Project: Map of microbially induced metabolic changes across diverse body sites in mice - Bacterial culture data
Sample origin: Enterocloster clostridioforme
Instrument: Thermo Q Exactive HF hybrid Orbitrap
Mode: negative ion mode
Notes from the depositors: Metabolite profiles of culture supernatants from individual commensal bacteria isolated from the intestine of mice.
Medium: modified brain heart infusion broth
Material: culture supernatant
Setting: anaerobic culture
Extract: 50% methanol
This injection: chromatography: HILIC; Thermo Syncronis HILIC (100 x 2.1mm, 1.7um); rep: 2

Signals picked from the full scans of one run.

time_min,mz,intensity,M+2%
1.49,310.840,2.0e4,-
1.49,130.050,1.3e4,-
1.49,305.113,1.2e4,-
1.50,344.141,6.7e4,-
1.50,154.050,3.9e4,-
1.50,218.048,3.3e4,-
1.50,234.112,3.3e4,-
1.52,238.107,2.2e4,-
1.53,253.049,5.5e4,-
1.58,306.093,3.2e4,-
1.58,382.149,2.0e4,-
1.58,221.044,1.4e4,-
1.58,382.197,1.4e4,-
1.62,234.076,3.3e4,-
1.62,257.113,1.5e4,-
1.64,240.084,2.3e4,-
1.64,468.131,2.0e4,-
1.64,269.916,1.6e4,-
1.64,204.033,1.0e4,-
1.65,237.978,3.3e4,-
1.65,184.097,1.9e4,-
1.65,272.022,1.6e4,-
1.65,257.149,1.1e4,-
1.67,130.087,4.4e4,-
1.67,93.009,2.7e4,-
1.69,100.926,1.9e4,-
1.70,131.034,8.0e4,-
1.70,184.061,4.5e4,-
1.70,220.035,2.9e4,-
1.70,202.108,2.2e4,-
1.70,271.931,1.0e4,-
1.72,172.007,3.3e4,-
1.72,344.123,2.8e4,-
1.72,220.097,9.6e3,-
1.77,105.989,6.2e4,-
1.79,98.024,3.2e4,-
1.79,333.109,2.7e4,-
1.79,100.914,2.1e4,-
1.79,215.037,1.8e4,-
1.79,201.087,1.0e4,-
1.82,117.042,2.9e4,-
1.82,116.995,2.5e4,-
1.83,199.941,3.6e4,-
1.83,279.856,1.9e4,-
1.83,100.926,1.4e4,-
1.83,172.061,1.0e4,-
1.83,227.012,9.9e3,-
1.84,119.023,3.6e4,-
1.84,273.000,1.2e4,-
1.84,237.914,1.2e4,-
1.86,117.042,2.6e4,-
1.87,217.944,1.8e4,-
1.87,174.977,1.1e4,-
1.88,257.027,7.8e4,-
1.88,153.868,6.8e4,-
1.88,235.917,3.7e4,-
1.89,139.001,4.2e4,-
1.89,185.006,3.5e4,-
1.89,284.931,2.7e4,-
1.89,281.123,2.5e4,-
1.89,277.859,1.8e4,-
1.89,144.891,1.0e4,-
1.91,226.071,9.1e4,-
1.91,116.995,2.0e4,-
1.92,133.050,4.1e4,-
1.93,224.017,1.4e4,-
1.94,115.943,1.6e4,-
1.97,527.249,3.0e4,-
1.97,85.999,9.5e3,-
1.98,144.066,8.1e4,-
1.98,100.926,1.5e4,-
1.98,297.732,9.4e3,-
2.00,75.008,3.5e4,-
2.00,209.066,1.6e4,-
2.00,177.040,1.2e4,-
2.01,202.907,2.5e4,-
2.01,255.790,9.4e3,-
2.03,100.926,1.8e4,-
2.03,295.735,9.3e3,-
2.05,84.990,1.3e4,-
2.08,212.055,1.0e4,-
2.10,251.947,1.6e4,-
2.10,246.846,1.3e4,-
2.10,251.921,1.1e4,-
2.11,226.119,8.6e4,-
2.11,230.102,2.2e4,-
2.11,212.936,1.4e4,-
2.12,227.103,4.3e4,-
2.12,146.927,1.6e4,-
2.12,211.071,1.1e4,-
2.13,100.926,1.4e4,-
2.13,187.072,1.1e4,-
2.16,212.055,3.3e4,-
2.17,309.105,1.9e4,-
2.19,357.165,1.1e4,-
2.20,144.045,9.2e3,-
2.21,190.050,2.4e4,-
2.21,275.102,1.1e4,-
2.24,83.025,5.2e4,-
2.25,100.926,1.4e4,-
2.26,452.213,1.7e4,-
2.29,117.919,7.6e4,-
2.29,261.058,2.4e4,-
2.29,239.076,2.3e4,-
2.29,119.010,1.5e4,-
2.29,181.097,1.3e4,-
2.30,169.833,4.4e4,-
2.30,146.927,1.7e4,-
2.30,219.959,1.0e4,-
2.30,286.946,9.8e3,-
2.31,325.012,2.9e4,-
2.31,367.110,1.9e4,-
2.31,204.050,1.8e4,-
2.32,451.181,7.1e4,-
2.32,187.021,6.0e4,-
2.32,345.129,3.8e4,-
2.32,101.024,2.9e4,-
2.32,361.160,2.8e4,-
2.32,169.834,1.8e4,-
2.32,310.103,1.5e4,-
2.32,473.163,1.5e4,-
2.32,489.194,1.3e4,-
2.32,341.043,1.2e4,-
2.32,155.939,9.4e3,-
2.34,293.074,3.9e4,-
2.34,115.943,1.7e4,-
2.34,332.085,1.6e4,-
2.34,468.216,1.4e4,-
2.34,171.040,1.3e4,-
2.35,167.836,4.5e4,-
2.35,100.952,2.0e4,-
2.35,119.058,1.6e4,-
2.35,225.149,1.0e4,-
2.36,467.212,6.6e4,-
2.36,141.019,1.7e4,-
2.36,186.933,1.1e4,-
2.37,259.074,2.3e4,-
2.37,483.244,1.5e4,-
2.37,171.830,1.3e4,-
2.37,348.116,1.2e4,-
2.39,121.039,1.9e4,-
2.39,226.084,1.5e4,-
2.41,326.134,1.8e4,-
2.41,227.094,1.1e4,-
2.43,201.957,2.8e4,-
2.48,343.149,5.9e4,-
2.49,115.897,1.4e4,-
2.51,146.927,1.3e4,-
2.53,129.019,9.3e3,-
2.54,100.926,1.7e4,-
2.55,206.081,7.5e4,-
2.58,100.926,1.3e4,-
2.59,83.025,5.8e4,-
2.60,202.108,5.9e4,-
2.60,129.019,1.0e4,-
2.61,146.927,1.3e4,-
2.67,146.927,1.5e4,-
2.68,88.040,5.6e4,-
2.72,100.926,1.5e4,-
2.72,295.090,1.2e4,-
2.74,260.103,1.8e4,-
2.74,146.927,1.4e4,-
2.74,312.119,1.1e4,-
2.75,83.025,5.8e4,-
2.75,118.004,1.7e4,-
2.75,100.926,1.5e4,-
2.78,100.926,1.3e4,-
2.78,229.118,1.1e4,-
2.80,236.092,1.4e4,-
2.80,96.960,1.1e4,-
2.84,197.056,8.8e4,-
2.84,198.022,1.8e4,-
2.85,159.040,9.2e3,-
2.87,83.025,6.1e4,-
2.87,224.802,3.4e4,-
2.87,115.897,1.3e4,-
2.88,190.011,1.8e4,-
2.88,100.926,1.4e4,-
2.88,204.904,1.0e4,-
2.89,198.022,2.7e4,-
2.91,176.038,7.9e4,4
2.91,313.049,1.7e4,-
2.91,244.027,1.7e4,-
2.91,216.087,1.3e4,-
2.91,226.801,1.0e4,-
2.92,117.919,6.1e4,-
2.92,153.868,4.4e4,-
2.92,116.035,4.0e4,-
2.92,155.873,3.0e4,-
2.92,221.949,2.9e4,-
2.92,161.045,2.8e4,-
2.92,157.872,1.2e4,-
2.93,260.078,1.5e4,-
2.93,146.927,1.2e4,-
2.94,184.043,1.4e4,-
2.96,155.865,3.0e4,-
2.97,188.092,2.5e4,-
2.97,57.975,1.8e4,-
2.97,100.926,1.6e4,-
2.97,295.128,1.3e4,-
2.98,117.919,5.2e4,-
2.98,202.907,3.0e4,-
2.98,117.055,2.8e4,-
2.98,247.809,1.4e4,-
2.98,176.874,1.0e4,-
2.99,212.055,1.0e4,-
3.01,85.999,1.3e4,-
3.03,84.990,1.8e4,-
3.03,170.056,1.0e4,-
3.04,251.947,2.5e4,-
3.04,100.914,1.6e4,-
3.04,100.926,1.6e4,-
3.04,240.134,1.5e4,-
3.04,115.897,1.3e4,-
3.04,253.793,1.2e4,-
3.07,83.025,6.1e4,-
3.08,117.919,5.5e4,-
3.08,244.075,5.0e4,-
3.08,188.056,3.9e4,-
3.08,117.055,3.1e4,-
3.08,212.936,1.6e4,-
3.08,309.108,1.1e4,-
3.09,182.045,1.4e4,-
3.11,231.043,2.0e4,-
3.12,225.914,1.0e4,-
3.15,215.103,9.4e3,-
3.16,309.108,1.6e4,-
3.17,106.041,1.2e4,-
3.18,84.990,8.0e4,-
3.18,138.019,2.9e4,-
3.20,183.113,1.4e4,-
3.21,312.119,5.5e4,-
3.21,295.090,4.2e4,-
3.21,334.100,3.2e4,-
3.21,309.108,1.9e4,-
3.21,147.029,9.4e3,-
3.22,184.934,8.2e4,-
3.22,124.001,7.2e4,-
3.22,135.894,5.3e4,28
3.22,169.025,3.5e4,-
3.22,181.939,3.4e4,-
3.22,100.926,3.2e4,-
3.22,191.007,2.6e4,-
3.22,138.019,2.5e4,-
3.22,137.024,2.0e4,-
3.22,146.923,1.8e4,-
3.22,192.928,1.6e4,-
3.22,249.084,1.1e4,-
3.22,109.933,1.1e4,-
3.22,143.034,1.1e4,-
3.22,140.952,1.0e4,-
3.22,323.968,1.0e4,-
3.23,165.055,6.2e4,-
3.23,111.020,4.0e4,-
3.23,132.900,2.3e4,-
3.23,151.996,1.9e4,-
3.23,74.962,1.9e4,-
3.23,136.051,1.8e4,-
3.23,133.014,1.4e4,-
3.23,140.944,1.4e4,-
3.23,88.988,1.3e4,-
3.23,185.948,1.3e4,-
3.23,56.995,1.1e4,-
3.23,199.058,1.1e4,-
3.25,110.035,4.1e4,-
3.25,251.921,3.0e4,-
3.25,191.019,1.1e4,-
3.25,101.941,1.1e4,-
3.26,100.952,3.5e4,-
3.26,115.943,2.4e4,-
3.26,500.782,1.8e4,-
3.26,144.955,1.5e4,-
3.26,280.079,1.3e4,-
3.26,189.920,9.7e3,-
3.26,395.014,9.2e3,-
3.27,244.847,8.1e4,-
3.27,201.858,5.5e4,-
3.27,214.107,4.6e4,-
3.27,173.925,4.4e4,-
3.27,236.816,4.3e4,-
3.27,297.732,3.3e4,45
3.27,235.819,3.0e4,-
3.27,295.735,2.9e4,-
3.27,102.937,2.8e4,-
3.27,194.905,2.8e4,-
3.27,100.926,2.6e4,-
3.27,245.848,1.8e4,-
3.27,232.824,1.6e4,-
3.27,199.850,1.5e4,-
3.27,253.793,1.4e4,-
3.27,310.840,1.4e4,-
3.27,202.856,1.3e4,-
3.27,237.816,1.0e4,-
3.28,313.835,2.6e4,-
3.28,198.863,2.5e4,-
3.28,144.891,1.4e4,-
3.28,543.779,1.1e4,-
3.28,202.881,9.5e3,-
3.30,117.924,2.7e4,-
3.30,182.988,2.4e4,-
3.30,343.138,1.1e4,-
3.30,187.097,9.5e3,-
3.31,100.952,3.0e4,-
3.31,146.927,2.3e4,-
3.31,115.943,2.1e4,-
3.31,128.928,1.4e4,-
3.31,118.926,9.7e3,-
3.33,100.914,3.1e4,-
3.33,261.063,2.4e4,36
3.33,115.897,2.4e4,-
3.33,144.890,1.3e4,-
3.34,293.074,4.7e4,-
3.34,309.108,3.7e4,13
3.34,310.103,2.8e4,-
3.34,263.102,2.8e4,-
3.34,230.102,2.3e4,-
3.34,182.006,2.2e4,-
3.34,332.085,1.6e4,-
3.34,129.936,1.5e4,-
3.34,451.181,1.4e4,-
3.36,250.107,2.1e4,-
3.36,144.955,1.3e4,-
3.37,219.076,1.5e4,-
3.37,167.082,1.0e4,-
3.38,318.069,1.4e4,-
3.38,243.043,1.4e4,-
3.38,437.166,1.3e4,-
3.38,233.053,9.9e3,-
3.39,218.102,5.8e4,-
3.39,244.849,3.7e4,-
3.39,279.058,3.6e4,-
3.39,100.914,3.0e4,-
3.39,181.071,2.8e4,-
3.39,296.087,1.0e4,-
3.40,115.897,2.0e4,-
3.40,229.118,9.5e3,-
3.42,325.139,1.3e4,-
3.43,246.846,3.5e4,-
3.44,250.071,1.8e4,-
3.44,298.103,1.3e4,-
3.45,109.999,3.4e4,-
3.45,121.981,3.0e4,-
3.45,209.066,2.0e4,-
3.45,281.074,1.9e4,-
3.45,125.928,1.1e4,-
3.45,145.050,9.7e3,-
3.46,135.031,8.2e4,-
3.46,118.926,1.3e4,-
3.46,170.045,1.2e4,-
3.46,320.085,1.1e4,-
3.46,248.843,1.0e4,-
3.48,243.097,5.7e4,-
3.48,329.134,5.7e4,-
3.48,212.055,4.1e4,-
3.48,157.025,3.0e4,-
3.48,167.055,1.6e4,-
3.48,289.742,1.3e4,-
3.49,226.829,5.4e4,-
3.49,224.802,4.4e4,-
3.49,100.914,2.4e4,-
3.49,226.801,1.5e4,-
3.49,287.745,1.5e4,-
3.50,158.045,1.8e4,-
3.51,380.712,1.4e4,-
3.53,266.063,3.3e4,-
3.53,351.079,9.8e3,-
3.53,344.006,9.4e3,-
3.54,144.045,1.8e4,-
3.54,115.897,1.4e4,-
3.55,103.040,8.1e4,-
3.55,98.949,2.4e4,-
3.55,59.996,2.3e4,-
3.55,273.901,1.4e4,-
3.56,160.061,1.9e4,-
3.56,276.111,1.3e4,-
3.56,286.139,1.2e4,-
3.57,96.960,4.9e4,-
3.57,100.952,2.3e4,-
3.57,274.118,2.1e4,-
3.57,222.810,2.1e4,-
3.57,394.139,1.1e4,-
3.59,124.954,3.0e4,-
3.59,115.944,1.7e4,-
3.60,129.019,6.2e4,-
3.60,346.103,1.6e4,-
3.60,329.074,1.2e4,-
3.60,330.075,1.0e4,-
3.61,272.103,3.7e4,-
3.61,93.009,2.4e4,-
3.61,243.080,1.4e4,-
3.62,220.064,1.4e4,-
3.64,173.045,2.1e4,-
3.65,102.019,5.2e4,-
3.65,174.076,2.9e4,-
3.65,100.914,2.0e4,-
3.66,107.025,3.5e4,-
3.66,222.810,3.4e4,-
3.66,318.108,2.9e4,-
3.66,115.003,2.0e4,-
3.67,258.108,3.0e4,-
